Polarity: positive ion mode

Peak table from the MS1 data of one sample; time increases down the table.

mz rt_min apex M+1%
102.088 9.05 1.3e1 -
140.998 9.06 9.1e0 -
236.942 9.06 8.1e0 -
410.172 9.07 1.6e1 -
111.984 9.07 2.6e1 -
112.520 9.07 9.1e0 -
142.962 9.09 8.1e0 -
165.985 9.11 7.1e0 -
158.000 9.12 1.5e1 -
420.237 9.12 7.1e0 -
140.993 9.12 8.1e0 -
268.125 9.13 7.7e0 -
201.003 9.15 1.2e1 -
102.011 9.15 7.8e0 -
419.231 9.16 3.0e1 -
486.105 9.17 1.9e1 -
369.171 9.17 1.6e1 -
426.141 9.17 8.1e0 -
474.254 9.17 3.9e1 -
139.988 9.18 2.7e1 -
112.515 9.18 1.0e1 -
144.988 9.18 9.1e0 -
434.245 9.19 1.6e1 -
156.992 9.19 9.4e0 -
466.222 9.20 2.5e1 -
366.046 9.20 1.3e1 -
113.012 9.20 9.1e0 -
404.210 9.21 3.2e1 -
102.096 9.21 1.6e1 -
474.247 9.22 3.9e1 -
111.979 9.22 1.7e1 -
102.018 9.22 9.1e0 -
130.011 9.22 7.1e0 -
281.100 9.23 1.7e1 -
169.978 9.23 1.6e1 -
102.091 9.25 1.7e1 -
130.968 9.27 5.7e1 -
140.996 9.27 1.7e1 -
182.980 9.28 2.4e1 -
142.963 9.28 1.2e1 -
201.013 9.28 8.1e0 -
115.971 9.30 2.0e1 -
145.931 9.30 1.7e1 -
113.017 9.30 1.2e1 -
101.008 9.30 8.1e0 -
112.516 9.32 1.1e1 -
111.520 9.34 1.9e1 -
139.987 9.36 2.5e1 -
100.012 9.36 1.0e1 -
101.077 9.37 8.1e0 -
117.956 9.39 9.3e0 -
112.511 9.39 9.1e0 -
143.956 9.40 1.4e1 -
130.007 9.41 1.0e1 -
145.925 9.41 9.1e0 -
158.001 9.44 1.3e1 -
169.984 9.45 1.4e1 -
112.517 9.45 1.3e1 -
112.963 9.46 1.3e1 -
185.987 9.48 8.1e0 -
241.883 9.49 2.2e1 -
182.984 9.49 2.1e1 -
111.983 9.50 2.1e1 -
171.993 9.50 1.4e1 -
159.964 9.50 1.3e1 -
140.994 9.50 1.3e1 -
201.010 9.52 1.3e1 -
145.959 9.53 9.7e0 -
117.962 9.53 8.1e0 -
186.957 9.54 4.6e1 -
143.957 9.54 1.7e1 -
138.981 9.54 7.1e0 -
115.967 9.55 2.6e1 -
158.006 9.55 1.9e1 -
184.988 9.56 1.5e1 -
139.986 9.56 2.9e1 -
147.964 9.56 7.1e0 -
182.988 9.57 2.0e1 -
155.001 9.58 1.5e1 -
100.011 9.59 9.8e0 -
158.002 9.61 1.3e1 -
241.880 9.61 2.3e1 24
112.520 9.62 1.1e1 -
144.987 9.62 7.1e0 -
115.965 9.65 2.5e1 -
143.036 9.65 1.0e1 -
114.973 9.65 9.5e0 -
143.961 9.67 2.8e1 -
154.995 9.67 2.0e1 -
145.926 9.67 1.1e1 -
102.094 9.67 1.2e1 -
241.886 9.68 2.2e1 -
163.994 9.68 7.1e0 -
112.956 9.69 1.6e1 -
100.012 9.70 8.1e0 -
153.982 9.71 8.5e0 -
142.990 9.72 7.9e0 -
139.989 9.75 2.6e1 -
199.989 9.75 9.1e0 -
184.984 9.76 2.2e1 -
140.999 9.77 1.1e1 -
114.976 9.78 1.0e1 -
142.963 9.78 7.8e0 -
156.986 9.78 7.2e0 -
159.971 9.79 1.5e1 -
111.985 9.80 2.2e1 -
258.889 9.80 1.2e1 -
183.077 9.82 1.9e1 -
112.961 9.83 1.5e1 -
158.006 9.85 1.4e1 -
100.011 9.85 9.1e0 -
114.973 9.88 1.0e1 -
153.982 9.88 9.9e0 -
183.975 9.88 6.4e0 -
236.942 9.89 7.0e0 -
128.953 9.90 5.4e1 -
159.965 9.90 1.7e1 -
117.958 9.90 1.1e1 -
186.959 9.91 5.1e1 -
140.993 9.92 1.3e1 -
171.991 9.92 1.1e1 -
185.982 9.92 8.5e0 -
169.976 9.94 1.5e1 -
113.017 9.94 1.5e1 -
158.001 9.94 1.5e1 -
115.966 9.95 2.9e1 -
241.886 9.95 2.2e1 -
415.218 9.96 1.7e1 -
186.959 9.98 4.3e1 -
145.928 9.98 9.1e0 -
125.971 9.98 8.1e0 -
126.961 10.00 8.1e0 -
130.007 10.01 1.1e1 -
169.980 10.02 1.6e1 -
184.986 10.03 1.8e1 -
460.266 10.03 1.6e1 -
159.966 10.04 1.5e1 -
303.889 10.05 8.1e0 -
241.887 10.06 2.0e1 -
171.998 10.07 1.1e1 -
145.934 10.08 1.1e1 -
128.954 10.09 4.8e1 -
142.986 10.09 7.1e0 -
112.964 10.10 2.3e1 -
143.962 10.11 2.4e1 -
140.991 10.11 1.5e1 -
415.217 10.12 1.5e1 -
112.519 10.12 1.2e1 -
154.990 10.13 2.2e1 -
165.987 10.13 1.2e1 -
158.003 10.14 1.9e1 -
117.935 10.14 7.9e0 -
102.011 10.14 7.1e0 -
114.969 10.15 1.2e1 -
117.960 10.15 1.2e1 -
139.992 10.16 3.3e1 -
130.006 10.16 1.0e1 -
460.264 10.19 2.4e1 -
368.152 10.19 1.2e1 -
659.363 10.20 2.1e1 -
730.292 10.21 2.7e1 -
169.984 10.21 1.7e1 -
139.025 10.21 8.1e0 -
346.300 10.21 1.7e1 -
112.521 10.22 1.5e1 -
677.366 10.22 1.1e1 -
159.968 10.23 1.7e1 -
182.975 10.23 1.4e1 -
171.999 10.23 8.1e0 -
111.982 10.24 1.9e1 -
115.968 10.25 2.6e1 -
111.519 10.27 2.5e1 -
158.002 10.27 1.7e1 -
140.996 10.27 1.3e1 -
201.011 10.27 1.0e1 -
101.076 10.27 9.1e0 -
142.992 10.28 8.9e0 -
154.997 10.29 2.0e1 -
368.151 10.29 1.1e1 -
135.117 10.29 8.1e0 -
130.970 10.30 3.2e1 -
191.180 10.30 6.4e0 -
110.519 10.32 8.1e0 -
497.308 10.32 2.1e1 -
346.292 10.32 1.3e1 -
243.883 10.32 9.8e0 -
404.340 10.33 1.0e1 -
115.967 10.34 2.5e1 -
102.089 10.34 1.2e1 -
113.012 10.34 1.1e1 -
201.000 10.34 9.1e0 -
128.953 10.35 4.5e1 -
476.279 10.35 4.0e1 -
519.331 10.36 5.6e1 -
367.147 10.36 2.0e1 -
169.972 10.36 1.2e1 -
730.287 10.37 1.7e1 -
100.013 10.37 1.0e1 -
145.935 10.38 1.4e1 -
112.518 10.38 1.2e1 -
